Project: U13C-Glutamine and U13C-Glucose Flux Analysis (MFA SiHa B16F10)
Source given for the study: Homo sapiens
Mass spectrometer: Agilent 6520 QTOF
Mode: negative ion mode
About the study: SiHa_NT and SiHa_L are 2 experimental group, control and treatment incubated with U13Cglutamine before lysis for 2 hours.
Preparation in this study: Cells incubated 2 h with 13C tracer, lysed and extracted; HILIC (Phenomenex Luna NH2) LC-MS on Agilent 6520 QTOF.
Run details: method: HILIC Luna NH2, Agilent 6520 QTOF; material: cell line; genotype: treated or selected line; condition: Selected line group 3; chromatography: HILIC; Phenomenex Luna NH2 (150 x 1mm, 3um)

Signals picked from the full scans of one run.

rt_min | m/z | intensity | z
15.22 | 652.122 | 1.2e3 | -
15.24 | 696.084 | 1.3e3 | -
15.24 | 244.908 | 1.1e3 | -
15.26 | 387.997 | 4.5e3 | 1
15.26 | 318.077 | 2.3e3 | -
15.26 | 210.917 | 2.1e3 | -
15.26 | 394.005 | 1.5e3 | -
15.26 | 661.135 | 1.5e3 | 1
15.26 | 403.972 | 1.4e3 | -
15.26 | 168.042 | 1.1e3 | -
15.27 | 275.105 | 1.8e3 | -
15.27 | 409.979 | 1.7e3 | -
15.27 | 196.992 | 1.3e3 | -
15.29 | 289.076 | 1.8e3 | -
15.29 | 381.988 | 1.6e3 | -
15.31 | 660.132 | 3.7e3 | -
15.31 | 415.022 | 1.4e3 | -
15.32 | 351.046 | 2.0e3 | -
15.32 | 195.041 | 1.4e3 | -
15.34 | 682.115 | 2.3e3 | -
15.34 | 304.061 | 1.3e3 | -
15.36 | 391.006 | 3.7e3 | 1
15.36 | 243.099 | 1.3e3 | -
15.37 | 295.044 | 1.8e3 | -
15.37 | 604.994 | 1.5e3 | -
15.39 | 271.098 | 1.9e3 | -
15.39 | 259.127 | 1.2e3 | -
15.41 | 255.233 | 1.6e3 | -
15.41 | 432.264 | 1.2e3 | -
15.42 | 267.092 | 4.4e3 | -
15.42 | 310.897 | 2.1e3 | -
15.46 | 254.902 | 1.7e3 | -
15.46 | 193.056 | 1.5e3 | -
15.46 | 214.915 | 1.3e3 | -
15.46 | 243.100 | 1.3e3 | -
15.47 | 233.048 | 2.4e3 | -
15.47 | 253.021 | 2.2e3 | -
15.47 | 157.122 | 1.2e3 | -
15.47 | 335.100 | 1.1e3 | -
15.49 | 156.950 | 4.2e3 | -
15.49 | 233.924 | 2.2e3 | -
15.51 | 245.113 | 3.6e3 | -
15.51 | 247.054 | 1.5e3 | -
15.51 | 345.060 | 1.3e3 | -
15.51 | 663.158 | 1.2e3 | 1
15.52 | 239.060 | 3.5e3 | -
15.52 | 186.974 | 1.3e3 | -
15.54 | 356.074 | 3.6e3 | -
15.54 | 667.190 | 1.9e3 | 1
15.54 | 662.153 | 1.7e3 | -
15.54 | 377.054 | 1.3e3 | -
15.54 | 286.910 | 1.3e3 | -
15.54 | 253.076 | 1.2e3 | -
15.56 | 138.943 | 3.6e3 | -
15.56 | 389.067 | 2.6e3 | -
15.56 | 585.033 | 1.6e3 | 1
15.57 | 285.048 | 1.5e3 | -
15.57 | 346.041 | 1.3e3 | -
15.59 | 157.077 | 3.7e3 | 1
15.59 | 425.020 | 1.8e3 | -
15.59 | 372.041 | 1.6e3 | -
15.59 | 395.066 | 1.4e3 | -
15.59 | 261.123 | 1.3e3 | -
15.59 | 318.147 | 1.3e3 | -
15.61 | 146.031 | 1.4e3 | -
15.61 | 196.997 | 1.4e3 | -
15.61 | 270.934 | 1.4e3 | -
15.61 | 477.015 | 1.3e3 | -
15.61 | 689.172 | 1.2e3 | -
15.62 | 357.086 | 2.2e3 | -
15.62 | 157.118 | 1.5e3 | -
15.62 | 196.993 | 1.5e3 | -
15.62 | 217.098 | 1.5e3 | -
15.62 | 195.034 | 1.2e3 | -
15.66 | 344.027 | 3.7e3 | -
15.66 | 405.153 | 1.5e3 | -
15.67 | 203.069 | 3.0e3 | -
15.67 | 218.068 | 2.8e3 | -
15.67 | 145.061 | 1.4e3 | -
15.69 | 261.073 | 3.2e3 | 1
15.69 | 263.083 | 2.5e3 | -
15.69 | 187.098 | 1.7e3 | -
15.69 | 405.978 | 1.2e3 | -
15.71 | 233.064 | 3.3e3 | -
15.71 | 263.076 | 2.1e3 | -
15.71 | 285.097 | 2.1e3 | 1
15.71 | 566.109 | 1.3e3 | -
15.72 | 154.087 | 3.3e3 | -
15.72 | 188.058 | 2.2e3 | -
15.72 | 250.052 | 1.4e3 | -
15.72 | 544.125 | 1.2e3 | -
15.74 | 234.922 | 1.7e3 | -
15.74 | 204.053 | 1.7e3 | -
15.76 | 232.061 | 3.3e3 | -
15.76 | 188.938 | 2.3e3 | -
15.76 | 149.038 | 2.2e3 | -
15.76 | 129.021 | 2.1e3 | -
15.76 | 173.080 | 2.0e3 | -
15.77 | 327.998 | 3.4e3 | -
15.77 | 96.971 | 3.0e3 | -
15.77 | 131.032 | 1.6e3 | -
15.77 | 192.066 | 1.6e3 | -
15.77 | 198.961 | 1.6e3 | -
15.77 | 163.053 | 1.3e3 | -
15.77 | 425.922 | 1.3e3 | -
15.77 | 351.972 | 1.2e3 | -
15.79 | 343.972 | 4.5e3 | -
15.79 | 70.059 | 3.9e3 | -
15.79 | 192.020 | 2.9e3 | -
15.79 | 120.983 | 2.9e3 | -
15.79 | 366.996 | 1.7e3 | -
15.79 | 253.998 | 1.4e3 | -
15.79 | 517.111 | 1.4e3 | -
15.79 | 618.157 | 1.2e3 | -
15.81 | 421.065 | 3.0e3 | -
15.81 | 247.987 | 2.9e3 | -
15.81 | 443.048 | 2.4e3 | -
15.81 | 365.959 | 2.0e3 | -
15.81 | 349.981 | 1.9e3 | -
15.81 | 405.975 | 1.7e3 | -
15.82 | 254.903 | 1.8e3 | -
15.82 | 287.995 | 1.8e3 | -
15.82 | 272.004 | 1.7e3 | -
15.82 | 444.971 | 1.6e3 | -
15.82 | 444.078 | 1.2e3 | -
15.84 | 651.091 | 2.0e3 | -
15.84 | 138.999 | 1.7e3 | -
15.84 | 211.077 | 1.2e3 | -
15.86 | 322.046 | 2.2e3 | -
15.86 | 350.038 | 1.4e3 | -
15.86 | 68.053 | 1.4e3 | -
15.87 | 190.020 | 2.9e3 | -
15.87 | 271.101 | 1.6e3 | -
15.87 | 121.033 | 1.3e3 | -
15.91 | 635.113 | 3.6e3 | -
15.91 | 254.963 | 2.4e3 | -
15.91 | 150.939 | 1.3e3 | -
15.92 | 618.137 | 2.2e3 | -
15.92 | 120.035 | 1.3e3 | -
15.92 | 674.047 | 1.2e3 | -
15.94 | 639.096 | 1.4e3 | -
15.94 | 641.099 | 1.4e3 | -
15.96 | 646.033 | 2.2e3 | -
15.96 | 657.077 | 1.7e3 | -
15.96 | 536.068 | 1.7e3 | -
15.96 | 658.072 | 1.2e3 | -
15.97 | 651.062 | 2.7e3 | -
15.97 | 116.009 | 2.5e3 | -
15.97 | 71.016 | 2.4e3 | -
15.97 | 73.028 | 2.0e3 | -
15.97 | 671.025 | 1.4e3 | -
15.99 | 306.549 | 2.5e3 | -
15.99 | 174.060 | 1.6e3 | -
15.99 | 120.033 | 1.5e3 | -
15.99 | 673.055 | 1.1e3 | -
15.99 | 304.051 | 1.1e3 | -
16.01 | 672.030 | 1.9e3 | -
16.01 | 494.048 | 1.9e3 | -
16.01 | 639.085 | 1.6e3 | -
16.01 | 233.925 | 1.5e3 | -
16.02 | 633.069 | 4.4e3 | -
16.02 | 563.068 | 3.7e3 | -
16.02 | 569.078 | 3.0e3 | -
16.02 | 658.062 | 1.3e3 | 1
16.02 | 784.150 | 1.2e3 | -
16.02 | 248.873 | 1.2e3 | -
16.04 | 652.057 | 3.7e3 | -
16.04 | 666.012 | 3.6e3 | -
16.04 | 649.044 | 2.9e3 | -
16.04 | 656.061 | 1.7e3 | -
16.04 | 681.986 | 1.5e3 | -
16.04 | 674.039 | 1.3e3 | 1
16.04 | 303.538 | 1.2e3 | -
16.06 | 305.545 | 3.9e3 | -
16.06 | 592.046 | 2.8e3 | -
16.06 | 616.083 | 2.8e3 | -
16.06 | 645.034 | 2.1e3 | -
16.06 | 687.998 | 1.8e3 | -
16.06 | 396.867 | 1.4e3 | -
16.06 | 323.033 | 1.3e3 | -
16.06 | 637.056 | 1.2e3 | -
16.07 | 655.059 | 1.9e3 | -
16.07 | 254.900 | 1.5e3 | -
16.09 | 569.069 | 3.4e3 | -
16.09 | 597.064 | 2.0e3 | -
16.11 | 528.062 | 4.3e3 | -
16.11 | 603.006 | 2.6e3 | -
16.11 | 287.540 | 2.1e3 | -
16.11 | 630.052 | 2.0e3 | -
16.11 | 601.068 | 1.7e3 | -
16.11 | 596.060 | 1.4e3 | -
16.11 | 147.028 | 1.4e3 | -
16.11 | 282.033 | 1.4e3 | -
16.11 | 235.991 | 1.3e3 | -
16.11 | 674.032 | 1.3e3 | -
16.11 | 668.975 | 1.2e3 | -
16.11 | 658.053 | 1.1e3 | -
16.12 | 587.030 | 3.3e3 | -
16.12 | 171.063 | 1.5e3 | -
16.12 | 304.056 | 1.4e3 | -
16.12 | 485.014 | 1.3e3 | -
16.14 | 247.033 | 2.9e3 | -
16.14 | 600.074 | 2.3e3 | -
16.14 | 595.055 | 2.2e3 | -
16.14 | 240.001 | 2.2e3 | -
16.14 | 590.039 | 1.8e3 | 1
16.14 | 485.020 | 1.6e3 | -
16.14 | 171.067 | 1.2e3 | -
16.14 | 211.077 | 1.2e3 | -
16.16 | 447.062 | 4.0e3 | -
16.16 | 646.983 | 2.3e3 | -
16.16 | 533.079 | 1.7e3 | -
16.16 | 464.052 | 1.4e3 | -
16.17 | 238.996 | 2.7e3 | -
16.17 | 287.536 | 2.1e3 | -
16.17 | 237.994 | 2.0e3 | -
16.17 | 239.998 | 2.0e3 | -
16.17 | 459.040 | 2.0e3 | -
16.17 | 348.088 | 1.7e3 | -
16.17 | 664.116 | 1.6e3 | -
16.17 | 111.021 | 1.5e3 | -
16.17 | 713.000 | 1.4e3 | -
16.17 | 285.532 | 1.2e3 | -
16.17 | 241.005 | 1.2e3 | -
16.19 | 463.037 | 2.7e3 | -
16.19 | 535.047 | 1.7e3 | -
16.19 | 317.975 | 1.4e3 | -
16.19 | 378.095 | 1.2e3 | -
16.21 | 215.973 | 3.6e3 | -
16.21 | 312.005 | 1.8e3 | -
16.21 | 331.963 | 1.2e3 | -
16.22 | 357.089 | 1.9e3 | -
16.22 | 389.985 | 1.9e3 | -
16.22 | 706.989 | 1.5e3 | -
16.22 | 275.984 | 1.5e3 | -
16.22 | 481.101 | 1.2e3 | -
16.24 | 326.966 | 2.1e3 | -
16.24 | 691.018 | 2.1e3 | -
16.24 | 233.038 | 1.5e3 | -
16.24 | 374.861 | 1.2e3 | -
16.26 | 236.910 | 2.1e3 | -
16.26 | 523.046 | 2.1e3 | 1
16.26 | 300.048 | 1.8e3 | -
16.26 | 349.051 | 1.8e3 | -
16.26 | 337.902 | 1.7e3 | -
16.26 | 319.041 | 1.7e3 | -
16.26 | 293.893 | 1.6e3 | -
16.26 | 312.994 | 1.4e3 | -
16.26 | 260.876 | 1.3e3 | -
16.26 | 332.865 | 1.3e3 | -
16.27 | 529.050 | 1.7e3 | -
16.27 | 293.961 | 1.5e3 | -
16.27 | 193.046 | 1.3e3 | -
16.27 | 356.993 | 1.3e3 | -
16.29 | 352.854 | 2.7e3 | -
16.29 | 343.018 | 1.8e3 | -
16.29 | 335.892 | 1.6e3 | -
16.29 | 321.049 | 1.3e3 | -
16.29 | 238.895 | 1.3e3 | -
16.31 | 216.911 | 4.0e3 | -
16.31 | 404.043 | 3.8e3 | -
16.31 | 390.831 | 2.2e3 | -
16.31 | 363.010 | 2.2e3 | -
16.31 | 314.889 | 2.0e3 | -
16.31 | 214.925 | 1.9e3 | -
16.31 | 382.099 | 1.5e3 | -
16.31 | 338.896 | 1.4e3 | -
16.31 | 240.880 | 1.2e3 | -
16.32 | 276.857 | 2.9e3 | -
16.32 | 346.839 | 1.9e3 | -
16.32 | 441.993 | 1.6e3 | -
16.32 | 384.993 | 1.5e3 | -
16.32 | 319.044 | 1.4e3 | -
16.32 | 956.978 | 1.3e3 | -
16.32 | 294.053 | 1.3e3 | -
16.32 | 289.951 | 1.2e3 | -
16.32 | 374.854 | 1.2e3 | -
16.34 | 330.871 | 3.5e3 | -
16.34 | 420.996 | 3.3e3 | 1
16.34 | 198.956 | 2.1e3 | -
16.34 | 420.010 | 1.3e3 | -
16.34 | 440.874 | 1.2e3 | -
16.36 | 287.953 | 2.0e3 | -
16.36 | 326.961 | 1.4e3 | -
16.36 | 264.031 | 1.4e3 | -
16.36 | 266.940 | 1.3e3 | -
16.36 | 275.893 | 1.2e3 | -
16.37 | 296.057 | 4.4e3 | -
16.37 | 350.838 | 3.9e3 | 1
16.37 | 330.867 | 3.8e3 | -
16.37 | 277.098 | 2.2e3 | -
16.37 | 366.929 | 2.1e3 | -
16.37 | 346.836 | 2.0e3 | -
16.37 | 188.955 | 1.4e3 | -
16.37 | 479.977 | 1.4e3 | -
16.37 | 480.972 | 1.3e3 | -
16.37 | 412.820 | 1.2e3 | -
16.39 | 275.092 | 3.9e3 | -
16.39 | 338.063 | 2.1e3 | -
16.39 | 390.828 | 2.1e3 | 1
16.39 | 483.998 | 1.9e3 | -
16.39 | 407.025 | 1.5e3 | -
16.39 | 442.975 | 1.4e3 | -
16.41 | 478.983 | 4.0e3 | -
16.41 | 354.045 | 3.8e3 | -
16.41 | 327.050 | 3.6e3 | -
16.41 | 270.932 | 2.6e3 | -
16.41 | 482.101 | 2.2e3 | -
16.41 | 271.097 | 1.7e3 | -
16.41 | 363.004 | 1.7e3 | -
16.41 | 272.872 | 1.5e3 | -
16.41 | 278.100 | 1.4e3 | -
16.41 | 360.000 | 1.4e3 | -
16.41 | 276.093 | 1.4e3 | -
16.41 | 88.988 | 1.3e3 | -
16.41 | 290.945 | 1.2e3 | -
16.42 | 481.983 | 1.4e3 | -
16.42 | 265.143 | 1.3e3 | -
16.42 | 338.896 | 1.2e3 | -
16.42 | 388.012 | 1.1e3 | -
16.42 | 463.977 | 1.1e3 | -
16.44 | 331.055 | 4.0e3 | -
16.44 | 408.025 | 1.7e3 | -
16.44 | 279.104 | 1.4e3 | -
16.44 | 442.981 | 1.3e3 | -
16.44 | 466.003 | 1.2e3 | -
16.46 | 502.002 | 2.7e3 | 1
16.46 | 444.018 | 2.5e3 | -
16.46 | 122.026 | 1.6e3 | -
16.46 | 485.997 | 1.4e3 | -
16.46 | 429.049 | 1.4e3 | -
16.46 | 145.015 | 1.2e3 | -
16.46 | 146.035 | 1.2e3 | -
16.47 | 210.999 | 1.5e3 | -
16.47 | 428.023 | 1.5e3 | -
16.47 | 236.911 | 1.3e3 | -
16.47 | 196.914 | 1.2e3 | -
16.49 | 481.976 | 1.6e3 | -
16.49 | 386.028 | 1.3e3 | -
16.49 | 236.024 | 1.2e3 | -
16.51 | 345.012 | 4.5e3 | -
16.51 | 332.867 | 1.1e3 | -
16.52 | 134.047 | 3.1e3 | -
16.52 | 165.020 | 3.0e3 | -
16.52 | 326.040 | 2.6e3 | -
16.52 | 366.005 | 2.5e3 | -
16.52 | 270.927 | 2.4e3 | -
16.52 | 247.045 | 1.7e3 | -
16.54 | 360.985 | 4.2e3 | -
16.54 | 214.915 | 2.3e3 | -
16.54 | 233.045 | 1.2e3 | -
16.56 | 134.972 | 2.0e3 | -
16.57 | 121.030 | 2.9e3 | -
16.57 | 285.098 | 1.8e3 | -
16.57 | 275.104 | 1.6e3 | -
16.57 | 289.060 | 1.2e3 | -
16.57 | 192.068 | 1.2e3 | -
16.59 | 150.945 | 1.8e3 | -
16.59 | 335.902 | 1.3e3 | -
16.59 | 449.289 | 1.2e3 | -
16.61 | 353.069 | 1.4e3 | -
16.62 | 237.871 | 1.4e3 | -
16.64 | 174.059 | 2.2e3 | -
16.64 | 240.872 | 2.1e3 | -
16.64 | 177.038 | 1.7e3 | -
16.64 | 405.158 | 1.2e3 | -
16.66 | 236.866 | 3.4e3 | -
16.66 | 233.048 | 1.7e3 | -
16.66 | 416.269 | 1.3e3 | -
16.66 | 235.181 | 1.3e3 | -
16.67 | 220.888 | 4.2e3 | -
16.67 | 204.913 | 4.2e3 | -
16.67 | 254.960 | 2.5e3 | -
16.67 | 112.938 | 2.1e3 | -
16.67 | 150.941 | 1.9e3 | -
16.67 | 308.835 | 1.7e3 | 1
16.67 | 370.865 | 1.6e3 | -
16.67 | 140.939 | 1.3e3 | -
16.67 | 230.909 | 1.2e3 | -
16.69 | 253.021 | 2.2e3 | -
16.69 | 230.862 | 1.9e3 | -
16.69 | 308.837 | 1.7e3 | 1
16.71 | 188.934 | 1.9e3 | -
16.72 | 248.870 | 2.9e3 | -
16.72 | 188.902 | 2.6e3 | -
16.72 | 208.070 | 1.5e3 | -
16.72 | 447.275 | 1.2e3 | -
16.74 | 138.941 | 3.9e3 | -
16.74 | 137.937 | 1.6e3 | -
16.74 | 293.890 | 1.5e3 | -
16.76 | 248.973 | 3.8e3 | -
16.77 | 208.073 | 1.3e3 | -
16.77 | 192.072 | 1.2e3 | -
16.79 | 156.947 | 4.6e3 | -
16.79 | 312.872 | 1.8e3 | -
16.79 | 354.844 | 1.3e3 | -
16.79 | 250.866 | 1.3e3 | -
16.79 | 325.028 | 1.2e3 | -
16.81 | 196.995 | 2.0e3 | -
16.81 | 390.830 | 1.4e3 | -
